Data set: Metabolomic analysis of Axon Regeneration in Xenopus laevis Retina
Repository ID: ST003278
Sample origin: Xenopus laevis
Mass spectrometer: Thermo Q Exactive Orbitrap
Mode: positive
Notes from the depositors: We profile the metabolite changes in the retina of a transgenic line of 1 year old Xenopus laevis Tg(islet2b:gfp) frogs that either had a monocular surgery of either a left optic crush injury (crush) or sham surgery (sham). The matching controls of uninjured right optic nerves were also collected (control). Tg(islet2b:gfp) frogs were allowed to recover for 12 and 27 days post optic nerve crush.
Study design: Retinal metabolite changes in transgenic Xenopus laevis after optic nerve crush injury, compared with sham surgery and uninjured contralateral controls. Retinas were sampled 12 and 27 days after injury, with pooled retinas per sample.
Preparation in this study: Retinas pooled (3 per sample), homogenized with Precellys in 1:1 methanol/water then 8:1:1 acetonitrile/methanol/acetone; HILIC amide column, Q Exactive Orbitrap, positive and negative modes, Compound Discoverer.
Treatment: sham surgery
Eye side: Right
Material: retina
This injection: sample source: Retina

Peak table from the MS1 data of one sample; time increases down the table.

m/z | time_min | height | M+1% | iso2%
277.1040 | 2.42 | 1.6e5 | - | -
106.0653 | 2.42 | 1.4e5 | - | -
228.2315 | 2.42 | 1.4e5 | - | -
291.2154 | 2.42 | 1.3e5 | - | -
133.0758 | 2.42 | 1.3e5 | - | -
174.1484 | 2.42 | 1.2e5 | - | -
368.3511 | 2.42 | 1.0e5 | - | -
536.3635 | 2.42 | 1.0e5 | - | -
259.2817 | 2.42 | 1.0e5 | - | -
117.1022 | 2.42 | 9.8e4 | - | -
205.1906 | 2.42 | 9.8e4 | - | -
729.4164 | 2.42 | 9.7e4 | - | -
172.1691 | 2.42 | 8.3e4 | - | -
163.1225 | 2.42 | 7.6e4 | - | -
479.0941 | 2.42 | 7.4e4 | - | -
209.2007 | 2.42 | 7.3e4 | - | -
134.0960 | 2.42 | 7.3e4 | - | -
233.2006 | 2.44 | 8.6e5 | 15 | -
195.1222 | 2.44 | 7.8e5 | - | -
251.1845 | 2.44 | 7.1e5 | - | -
488.3566 | 2.44 | 6.5e5 | - | -
328.2318 | 2.44 | 6.4e5 | - | -
263.0881 | 2.44 | 6.3e5 | - | -
222.1692 | 2.44 | 6.2e5 | - | -
305.1560 | 2.44 | 6.2e5 | - | -
353.1441 | 2.44 | 5.7e5 | 30 | -
97.0762 | 2.44 | 5.6e5 | - | -
79.9902 | 2.44 | 5.5e5 | - | -
116.1070 | 2.44 | 5.1e5 | - | -
195.1487 | 2.44 | 3.5e5 | 13 | -
242.2834 | 2.44 | 2.9e5 | - | -
365.1560 | 2.44 | 2.9e5 | - | -
278.2317 | 2.44 | 2.9e5 | - | -
239.1481 | 2.44 | 2.9e5 | - | -
472.3617 | 2.44 | 2.8e5 | - | -
338.2596 | 2.44 | 2.5e5 | - | -
553.3119 | 2.44 | 2.5e5 | - | -
372.2579 | 2.44 | 2.5e5 | - | -
206.1017 | 2.44 | 2.2e5 | - | -
597.3380 | 2.44 | 2.2e5 | - | -
296.2937 | 2.44 | 2.1e5 | - | -
129.1384 | 2.44 | 2.0e5 | - | -
321.1299 | 2.44 | 2.0e5 | - | -
252.1433 | 2.44 | 1.9e5 | - | -
495.0889 | 2.44 | 1.9e5 | - | -
387.0858 | 2.44 | 1.8e5 | - | -
159.1124 | 2.44 | 1.7e5 | - | -
202.1795 | 2.44 | 1.7e5 | - | -
91.0544 | 2.44 | 1.7e5 | - | -
330.3143 | 2.44 | 1.4e5 | - | -
188.1640 | 2.44 | 1.4e5 | - | -
437.2342 | 2.44 | 1.4e5 | - | -
190.1068 | 2.44 | 1.3e5 | - | -
138.0910 | 2.44 | 1.3e5 | - | -
272.2938 | 2.44 | 1.3e5 | - | -
416.2838 | 2.44 | 1.2e5 | - | -
371.0909 | 2.44 | 1.2e5 | - | -
376.3560 | 2.44 | 1.1e5 | - | -
198.0971 | 2.44 | 1.0e5 | - | -
192.1225 | 2.44 | 1.0e5 | - | -
169.1443 | 2.44 | 9.3e4 | - | -
571.2987 | 2.44 | 8.0e4 | - | -
169.1331 | 2.44 | 7.0e4 | - | -
344.2267 | 2.45 | 1.5e6 | 15 | -
240.1797 | 2.45 | 1.4e6 | 10 | -
69.0453 | 2.45 | 1.3e6 | - | -
388.2527 | 2.45 | 1.2e6 | 17 | -
256.1746 | 2.45 | 1.1e6 | 9 | -
228.2679 | 2.45 | 9.3e5 | - | -
532.3827 | 2.45 | 9.3e5 | 29 | -
130.1588 | 2.45 | 9.1e5 | - | -
576.4088 | 2.45 | 8.7e5 | 34 | -
432.2789 | 2.45 | 8.6e5 | 17 | -
212.1485 | 2.45 | 8.3e5 | - | -
346.3093 | 2.45 | 7.7e5 | 19 | -
296.2422 | 2.45 | 7.3e5 | 15 | -
337.1452 | 2.45 | 6.9e5 | 22 | -
308.2420 | 2.45 | 6.8e5 | - | -
620.4347 | 2.45 | 6.4e5 | 46 | -
522.3175 | 2.45 | 6.3e5 | 24 | 18
182.1899 | 2.45 | 6.2e5 | - | -
664.4607 | 2.45 | 6.1e5 | 38 | -
610.3697 | 2.45 | 5.9e5 | 31 | 22
84.0578 | 2.45 | 5.8e5 | - | -
566.3436 | 2.45 | 5.8e5 | 30 | -
476.3049 | 2.45 | 5.7e5 | 22 | -
444.3304 | 2.45 | 5.5e5 | 24 | -
268.2109 | 2.45 | 5.4e5 | - | -
196.2054 | 2.45 | 5.4e5 | - | -
378.1968 | 2.45 | 5.3e5 | 21 | -
318.2781 | 2.45 | 5.1e5 | 20 | -
654.3956 | 2.45 | 5.1e5 | 27 | 29
326.3771 | 2.45 | 4.6e5 | - | -
277.0768 | 2.45 | 4.2e5 | - | -
478.2914 | 2.45 | 3.8e5 | 40 | 28
368.4238 | 2.45 | 3.6e5 | 23 | -
148.0964 | 2.45 | 3.6e5 | - | -
348.3249 | 2.45 | 3.6e5 | - | -
366.2909 | 2.45 | 3.5e5 | 21 | 29
698.4219 | 2.45 | 3.4e5 | - | -
